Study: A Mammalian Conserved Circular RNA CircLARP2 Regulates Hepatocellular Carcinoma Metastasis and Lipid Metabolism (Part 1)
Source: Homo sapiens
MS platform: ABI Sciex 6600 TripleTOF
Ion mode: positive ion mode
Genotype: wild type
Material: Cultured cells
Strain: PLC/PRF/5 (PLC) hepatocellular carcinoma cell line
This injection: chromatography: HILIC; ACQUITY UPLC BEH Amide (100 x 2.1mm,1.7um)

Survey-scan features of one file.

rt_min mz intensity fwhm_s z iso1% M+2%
7.79 489.119 4.9e3 4 - - -
7.79 360.136 3.4e3 18 - - -
7.79 348.136 3.1e3 7 - - -
7.79 625.298 2.5e3 5 - - -
7.80 283.018 9.7e3 8 - - -
7.80 569.325 8.7e3 5 1 34 -
7.80 145.049 8.3e3 7 - - -
7.80 285.166 6.0e3 6 2 33 -
7.80 465.179 5.9e3 3 - - -
7.80 373.206 5.1e3 9 1 30 -
7.80 111.073 4.2e3 24 - - -
7.80 487.161 3.5e3 4 - - -
7.80 386.704 2.5e3 3 - - -
7.80 1015.974 2.3e3 4 - - -
7.80 1015.390 2.3e3 4 - - -
7.80 1015.817 2.3e3 5 - - -
7.81 243.025 1.4e4 16 1 8 -
7.81 451.164 1.3e4 6 1 25 -
7.81 283.016 9.5e3 5 - - -
7.81 450.017 8.5e3 12 1 15 -
7.81 727.322 7.5e3 4 1 40 -
7.81 386.996 6.7e3 5 - - -
7.81 299.084 5.9e3 5 - - -
7.81 387.257 3.4e3 9 1 36 -
7.81 1015.539 2.9e3 5 - - -
7.81 429.090 2.8e3 5 - - -
7.81 1015.679 2.7e3 6 - - -
7.81 95.060 2.4e3 22 - - -
7.83 148.059 2.1e4 4 - - -
7.83 276.152 1.3e4 7 - - -
7.83 204.151 5.5e3 25 - - -
7.83 150.978 4.8e3 6 - - -
7.83 220.008 4.2e3 4 - - -
7.83 181.000 3.9e3 5 - - -
7.83 168.988 3.4e3 5 - - -
7.83 215.047 2.5e3 10 - - -
7.84 864.401 3.8e3 5 3 85 -
7.84 130.049 3.6e3 8 - - -
7.84 471.203 2.3e3 5 - - -
7.85 1053.783 3.7e3 7 - - -
7.85 490.003 3.3e3 4 - - -
7.85 424.135 2.9e3 4 - - -
7.85 555.061 2.6e3 3 - - -
7.85 1054.176 2.5e3 7 - - -
7.85 752.848 2.4e3 6 - - -
7.87 840.910 2.0e4 4 2 76 -
7.87 290.144 1.6e4 8 - - -
7.87 378.148 1.1e4 5 - - -
7.87 669.792 1.1e4 3 2 64 -
7.87 466.102 1.0e4 4 - - -
7.87 262.137 7.6e3 7 1 18 -
7.87 134.043 6.4e3 4 - - -
7.87 878.320 5.7e3 7 3 97 -
7.87 878.479 5.3e3 7 - - -
7.87 470.095 4.8e3 4 - - -
7.87 329.142 4.3e3 34 - - -
7.87 233.058 3.7e3 11 - - -
7.87 515.107 3.6e3 5 - - -
7.87 308.091 3.3e3 9 - - -
7.87 374.151 3.3e3 6 - - -
7.87 680.786 3.2e3 3 - - -
7.87 482.609 2.9e3 4 - - -
7.87 341.217 2.6e3 9 - - -
7.87 776.084 2.5e3 4 - - -
7.87 759.681 2.3e3 3 - - -
7.88 355.073 2.1e4 4 - - -
7.88 730.234 1.7e4 4 1 33 9
7.88 584.954 1.4e4 4 1 18 -
7.88 205.081 1.3e4 4 1 10 -
7.88 522.070 7.6e3 5 1 32 -
7.88 231.061 7.1e3 4 - - -
7.88 409.082 4.3e3 4 - - -
7.88 340.080 4.3e3 3 - - -
7.88 752.986 4.2e3 6 - - -
7.88 752.016 4.1e3 4 3 128 -
7.88 752.691 4.1e3 4 - - -
7.88 189.134 4.0e3 23 - - -
7.88 878.152 3.7e3 8 3 137 -
7.88 1053.980 3.5e3 7 - - -
7.88 356.104 3.5e3 4 - - -
7.88 330.934 3.2e3 8 - - -
7.88 242.561 2.9e3 3 - - -
7.88 753.273 2.8e3 8 - - -
7.88 708.250 2.6e3 7 - - -
7.88 1054.376 2.5e3 4 - - -
7.88 606.936 2.4e3 4 - - -
7.89 331.034 8.2e3 8 1 15 -
7.89 405.157 5.9e3 4 1 25 -
7.89 271.053 2.8e3 4 - - -
7.89 753.131 2.7e3 7 - - -
7.89 357.067 2.3e3 5 - - -
7.90 304.160 2.1e4 11 1 16 -
7.90 320.108 1.5e4 5 1 18 -
7.90 364.134 6.5e3 3 - - -
7.90 417.158 5.3e3 4 - - -
7.90 273.034 3.6e3 10 - - -
7.90 332.562 2.7e3 20 - - -
7.90 414.161 2.6e3 11 1 35 -
7.91 157.061 6.6e3 41 - - -
7.91 696.979 6.3e3 5 - - -
7.91 324.054 5.5e3 10 - - -
7.93 391.144 1.3e4 4 1 20 -
7.93 296.114 9.3e3 24 1 19 -
7.93 364.064 3.9e3 9 - - -
7.93 274.014 3.8e3 14 - - -
7.93 407.012 3.4e3 11 - - -
7.93 361.045 2.9e3 7 - - -
7.93 259.111 2.9e3 16 - - -
7.93 522.198 2.3e3 3 - - -
7.94 426.988 2.1e4 7 - - -
7.94 247.093 1.6e4 10 1 14 -
7.94 444.027 7.4e3 4 - - -
7.94 350.116 5.8e3 4 - - -
7.94 274.970 5.0e3 13 - - -
7.94 606.078 2.7e3 3 - - -
7.95 235.633 8.3e3 7 - - -
7.95 200.068 5.2e3 13 - - -
7.95 377.128 4.7e3 7 - - -
7.95 470.258 4.6e3 6 1 30 -
7.95 116.070 3.9e3 35 - - -
7.95 553.778 2.7e3 5 2 69 -
7.95 364.060 2.5e3 11 - - -
7.96 196.071 6.9e3 8 - - -
7.96 1151.188 5.2e3 4 3 106 -
7.96 134.026 4.1e3 29 - - -
7.96 868.130 3.6e3 4 - - -
7.96 864.145 3.6e3 3 - - -
7.96 869.141 3.3e3 4 2 81 -
7.96 361.136 3.0e3 7 - - -
7.96 734.343 2.8e3 3 - - -
7.96 863.395 2.7e3 4 - - -
7.96 864.400 2.5e3 4 - - -
7.97 426.088 1.1e4 7 - - -
7.97 377.123 6.7e3 7 - - -
7.97 863.896 6.4e3 4 - - -
7.97 413.253 2.6e3 6 - - -
7.99 391.056 9.0e3 5 - - -
7.99 863.757 5.9e3 4 - - -
7.99 1007.381 5.3e3 4 - - -
7.99 863.467 5.2e3 4 - - -
7.99 863.332 4.8e3 5 - - -
7.99 1007.217 4.4e3 4 2 107 -
7.99 264.105 4.4e3 15 - - -
7.99 687.193 3.6e3 3 - - -
7.99 755.785 2.9e3 3 - - -
8.00 303.045 4.5e3 10 - - -
8.00 654.058 2.9e3 4 - - -
8.00 864.044 2.8e3 4 - - -
8.00 158.091 2.6e3 17 - - -
8.01 249.054 1.0e4 13 - - -
8.01 859.728 8.4e3 5 3 104 -
8.01 186.052 7.1e3 15 - - -
8.01 261.035 6.9e3 6 - - -
8.01 241.029 5.5e3 26 - - -
8.01 442.744 5.0e3 6 2 53 -
8.01 127.037 4.8e3 7 - - -
8.01 225.015 4.3e3 7 - - -
8.01 550.121 3.2e3 4 - - -
8.01 354.118 2.4e3 10 - - -
8.03 598.064 1.4e4 4 - - -
8.03 603.019 1.3e4 4 - - -
8.03 581.039 9.8e3 4 - - -
8.03 307.031 4.4e3 10 - - -
8.03 809.005 4.0e3 10 - - -
8.03 138.053 3.8e3 11 - - -
8.03 284.077 3.4e3 5 - - -
8.03 70.065 3.4e3 15 - - -
8.03 635.588 3.4e3 3 - - -
8.03 192.032 2.8e3 31 - - -
8.03 123.594 2.7e3 5 - - -
8.03 612.125 2.4e3 5 - - -
8.04 196.073 9.5e3 10 1 8 -
8.04 243.073 6.7e3 7 - - -
8.04 250.036 6.2e3 12 - - -
8.04 332.071 5.5e3 7 - - -
8.04 370.072 5.1e3 12 - - -
8.04 291.153 4.5e3 5 - - -
8.04 962.387 4.4e3 3 - - -
8.04 264.109 4.0e3 11 - - -
8.04 298.097 3.0e3 6 - - -
8.04 229.153 2.7e3 9 - - -
8.05 304.067 2.1e4 3 - - -
8.05 344.056 1.8e4 4 - - -
8.05 286.054 1.0e4 4 - - -
8.05 367.131 9.1e3 3 - - -
8.05 276.069 8.2e3 3 - - -
8.05 339.107 7.9e3 16 1 14 -
8.05 988.389 4.6e3 4 - - -
8.05 396.138 3.3e3 4 - - -
8.05 587.218 3.3e3 3 - - -
8.05 425.106 3.1e3 10 - - -
8.05 598.143 2.7e3 4 - - -
8.06 188.115 9.6e3 4 2 18 -
8.06 296.115 6.6e3 21 - - -
8.06 944.148 4.3e3 3 - - -
8.06 962.454 3.8e3 3 - - -
8.06 529.981 3.7e3 6 - - -
8.06 332.559 2.5e3 9 - - -
8.06 149.021 2.5e3 10 - - -
8.08 338.072 2.1e4 4 1 13 -
8.08 421.107 9.0e3 6 1 16 -
8.08 472.573 7.8e3 3 - - -
8.08 250.092 6.4e3 25 - - -
8.08 333.057 3.7e3 4 - - -
8.08 760.555 2.8e3 13 - - -
8.08 624.076 2.6e3 4 - - -
8.08 426.005 2.6e3 5 - - -
8.08 433.200 2.5e3 9 - - -
8.08 527.109 2.4e3 3 - - -
8.08 405.196 2.3e3 6 - - -
8.09 646.164 5.4e3 4 1 31 -
8.09 282.115 4.0e3 7 - - -
8.09 449.075 3.9e3 7 1 27 -
8.09 335.062 3.3e3 9 - - -
8.09 445.072 2.3e3 6 - - -
8.10 601.331 4.6e3 9 1 37 -
8.10 1035.419 3.3e3 3 - - -
8.10 224.076 3.2e3 28 - - -
8.10 293.096 3.1e3 12 - - -
8.10 760.802 2.9e3 15 - - -
8.10 760.679 2.8e3 15 - - -
8.10 445.077 2.4e3 4 - - -
8.11 179.128 5.0e3 6 - - -
8.11 444.061 2.9e3 3 - - -
8.11 409.107 2.6e3 6 - - -
8.11 156.041 2.6e3 9 - - -
8.12 501.998 1.1e4 6 - - -
8.12 240.170 8.0e3 5 - - -
8.12 506.953 7.6e3 5 - - -
8.12 351.235 5.7e3 4 - - -
8.12 234.131 5.5e3 5 - - -
8.12 444.028 4.7e3 9 - - -
8.12 241.892 4.0e3 4 - - -
8.12 969.493 3.8e3 2 - - -
8.12 343.233 3.8e3 6 - - -
8.12 233.637 3.6e3 4 - - -
8.12 407.145 3.2e3 4 - - -
8.12 334.210 2.8e3 4 - - -
8.12 380.132 2.6e3 4 - - -
8.13 185.128 1.6e4 6 2 39 -
8.13 378.113 1.0e4 3 - - -
8.13 260.196 8.1e3 11 - - -
8.13 170.091 7.0e3 7 - - -
8.13 968.827 4.3e3 3 - - -
8.13 306.217 3.7e3 5 - - -
8.13 942.083 3.3e3 3 - - -
8.13 631.074 3.2e3 5 - - -
8.13 887.119 2.8e3 5 - - -
8.15 372.544 6.4e3 4 - - -
8.15 241.032 5.6e3 6 - - -
8.15 622.030 5.4e3 4 - - -
8.15 604.021 4.2e3 3 - - -
8.15 298.094 4.0e3 23 - - -
8.15 352.221 3.1e3 5 - - -
8.16 744.079 2.1e4 3 1 28 -
8.16 400.142 5.1e3 7 - - -
8.17 556.132 1.2e4 5 1 38 -
8.18 635.135 9.9e3 5 1 26 -
8.18 485.121 4.4e3 3 - - -
8.18 130.048 4.1e3 3 - - -
8.18 870.308 2.9e3 3 - - -
8.19 796.217 4.7e3 6 1 73 -
8.19 818.202 4.3e3 5 - - -
8.20 353.117 1.6e4 11 - - -
8.21 146.979 7.6e3 5 - - -
8.21 1073.188 4.8e3 3 - - -
8.21 379.139 3.6e3 13 - - -
8.21 85.909 3.3e3 41 - - -
8.22 487.090 2.5e3 3 - - -
8.23 242.644 1.1e4 3 - - -
8.23 485.306 1.1e4 3 - - -
8.23 105.109 7.8e3 10 - - -
8.23 348.067 4.3e3 6 - - -
8.24 288.176 5.4e3 6 - - -
8.24 304.027 3.9e3 14 - - -
8.24 447.100 2.4e3 8 - - -
8.25 390.121 6.1e3 4 - - -
8.25 587.077 2.5e3 4 - - -
8.26 166.063 2.2e4 14 - - -
8.26 742.195 1.2e4 3 1 28 -
8.26 582.201 5.0e3 4 - - -
8.26 126.006 3.4e3 5 - - -
8.27 146.982 6.8e3 8 - - -
8.27 465.109 2.7e3 5 - - -
8.28 366.000 1.5e4 16 - - -
8.28 733.264 1.0e4 11 - - -
8.28 222.030 9.6e3 9 - - -
8.28 284.054 6.7e3 8 - - -
8.28 485.297 6.1e3 3 - - -
8.28 184.737 4.2e3 6 - - -
8.28 487.096 4.1e3 11 - - -
8.28 507.995 3.4e3 7 - - -
8.28 382.030 3.3e3 3 - - -
8.28 648.176 3.0e3 10 - - -
8.28 393.132 3.0e3 9 - - -
8.28 978.350 2.9e3 3 - - -
8.30 222.026 1.1e4 8 - - -
8.30 156.074 1.0e4 9 - - -
8.30 147.110 9.2e3 4 - - -
8.30 372.100 4.5e3 3 - - -
8.30 228.080 4.1e3 8 - - -
8.30 592.151 2.5e3 4 - - -
8.30 212.046 2.5e3 9 - - -
8.30 60.081 2.4e3 15 - - -
8.31 80.973 8.3e3 7 - - -
8.31 386.215 3.2e3 6 - - -
8.31 831.248 2.7e3 4 - - -
8.31 352.112 2.5e3 12 - - -
8.31 145.096 2.4e3 8 - - -
8.31 426.136 2.4e3 8 - - -
8.32 948.460 1.4e4 3 - - -
8.32 330.174 4.3e3 5 - - -
8.32 947.966 4.2e3 3 - - -
8.33 552.204 6.3e3 5 - - -
8.33 916.334 3.8e3 6 - - -
8.34 359.188 8.4e3 8 - - -
8.34 184.732 4.5e3 7 - - -
8.35 146.978 9.4e3 7 - - -
8.35 319.995 4.6e3 11 - - -
8.35 405.003 4.4e3 5 - - -
8.35 1054.338 2.8e3 3 - - -
8.35 184.799 2.6e3 12 - - -
8.35 71.073 2.6e3 9 - - -
8.35 466.299 7.4e3 10 1 37 -
8.35 582.208 5.4e3 10 1 37 -
8.35 405.093 3.7e3 9 - - -
8.36 147.113 1.6e4 8 - - -
8.36 485.274 3.2e3 4 - - -
8.36 184.803 2.5e3 5 - - -
8.36 734.274 2.4e3 4 - - -
8.37 205.085 2.5e3 6 - - -
8.38 988.111 9.4e3 3 - - -
8.38 232.165 9.3e3 7 - - -
8.38 988.318 6.5e3 3 - - -
8.38 364.203 3.3e3 2 2 60 -
8.39 298.050 3.0e3 8 - - -
8.40 572.180 9.1e3 3 1 46 -
8.40 390.124 4.3e3 12 - - -
8.40 282.040 3.8e3 12 - - -
8.41 359.184 8.0e3 4 - - -
8.41 993.705 5.3e3 2 - - -
8.41 993.505 5.6e3 2 - - -
8.41 509.074 4.2e3 6 - - -
8.41 405.087 3.3e3 7 - - -
8.41 793.423 2.9e3 6 - - -
8.41 130.086 1.5e4 29 - - -
8.41 370.146 8.5e3 9 - - -
8.41 263.050 4.9e3 3 - - -
8.41 87.099 3.7e3 6 - - -
8.43 232.170 8.9e3 4 - - -
8.43 184.640 2.9e3 6 - - -
8.43 348.072 2.8e3 2 - - -
8.43 401.134 2.6e3 2 - - -
8.43 372.199 2.6e3 6 - - -
8.43 189.179 2.6e3 7 - - -
8.43 222.029 8.5e3 7 - - -
8.43 134.023 2.9e3 4 - - -
8.44 205.152 1.4e4 19 - - -
8.44 572.181 9.4e3 6 - - -
8.44 582.203 6.5e3 4 1 31 -
8.44 793.435 6.1e3 2 2 73 -
8.44 263.055 4.4e3 3 - - -
8.44 207.060 4.0e3 6 - - -
8.44 592.158 3.6e3 4 - - -
8.44 1194.411 3.5e3 3 1 45 -
8.44 204.085 2.6e3 17 - - -
8.45 298.097 3.6e3 3 - - -
8.45 134.027 2.5e3 8 - - -
8.46 428.105 7.7e3 4 - - -
8.46 184.729 3.2e3 4 - - -
8.47 296.118 6.3e3 3 - - -
8.47 228.080 3.7e3 7 - - -
8.47 243.074 4.2e3 5 - - -
8.47 242.643 3.4e3 5 - - -
8.47 110.071 1.3e4 9 - - -
8.47 206.153 8.0e3 11 - - -
8.47 405.008 6.5e3 1 - - -
8.47 207.056 5.1e3 5 - - -
8.47 304.030 2.7e3 9 - - -
8.47 484.115 2.5e3 10 - - -
8.48 582.206 5.4e3 12 - - -
8.48 429.110 2.8e3 3 - - -
8.48 158.092 2.6e3 4 - - -
8.48 326.011 2.4e3 3 - - -
8.49 370.246 4.2e3 5 - - -
8.50 147.114 1.1e4 4 - - -
8.50 359.190 7.5e3 5 - - -
8.50 206.150 5.0e3 3 - - -
8.50 355.149 4.5e3 4 - - -
8.51 183.506 1.8e4 12 - - -
8.51 263.050 9.7e3 5 - - -
8.51 264.044 6.2e3 4 - - -
8.51 353.120 5.0e3 11 - - -
8.51 355.157 3.3e3 6 - - -
8.51 337.896 3.2e3 3 - - -
8.51 260.198 3.0e3 11 - - -
8.51 184.733 2.3e3 7 - - -
8.52 366.136 2.6e3 5 - - -
8.52 242.128 2.5e3 3 - - -
8.53 205.153 1.9e4 24 - - -
